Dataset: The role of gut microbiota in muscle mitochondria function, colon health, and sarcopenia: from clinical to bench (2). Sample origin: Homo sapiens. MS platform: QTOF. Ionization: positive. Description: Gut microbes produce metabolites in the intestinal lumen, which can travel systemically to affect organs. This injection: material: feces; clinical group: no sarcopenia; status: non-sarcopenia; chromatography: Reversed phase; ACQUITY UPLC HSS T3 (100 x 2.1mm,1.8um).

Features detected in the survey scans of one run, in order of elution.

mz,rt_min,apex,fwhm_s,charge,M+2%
187.1,13.44,1.3e3,24,-,-
191.0,13.45,4.6e2,24,-,-
132.0,13.47,4.0e2,43,-,-
149.0,13.47,2.6e2,4,-,-
114.0,13.47,1.2e3,15,-,-
72.0,13.50,5.8e2,14,-,-
105.0,13.52,7.5e2,11,-,-
83.0,13.53,1.2e3,24,-,-
184.0,13.54,2.7e2,6,-,-
127.0,13.55,2.6e2,2,-,-
91.0,13.57,3.1e2,5,-,-
101.0,13.61,3.5e2,7,-,-
184.0,13.62,2.8e2,2,-,-
114.0,13.63,1.1e3,4,-,-
126.0,13.63,5.3e2,26,-,-
217.0,13.63,3.1e2,7,-,-
105.0,13.64,6.6e2,7,-,-
245.9,13.65,2.4e2,3,-,-
192.0,13.66,2.3e2,3,-,-
55.9,13.66,3.2e2,7,-,-
116.9,13.69,3.3e2,8,-,-
265.9,13.70,2.6e2,3,-,-
71.9,13.71,5.2e2,4,-,-
85.9,13.71,2.7e2,2,-,-
144.0,13.72,2.5e2,5,-,-
114.0,13.73,1.1e3,6,-,-
184.0,13.73,3.7e2,7,-,-
118.9,13.73,3.4e2,15,-,-
126.0,13.75,5.4e2,11,-,-
114.0,13.76,1.3e3,10,-,-
81.9,13.77,3.2e2,16,-,-
72.0,13.78,6.5e2,5,-,-
127.0,13.78,3.6e2,19,-,-
83.0,13.79,1.4e3,19,-,-
105.0,13.80,7.5e2,14,-,-
100.1,13.80,2.6e2,2,-,-
130.1,13.82,2.8e2,4,-,-
234.9,13.86,3.2e2,17,-,-
72.0,13.87,7.3e2,8,-,-
91.0,13.89,3.2e2,5,-,-
87.9,13.90,3.8e2,17,-,-
171.0,13.93,2.4e2,5,-,-
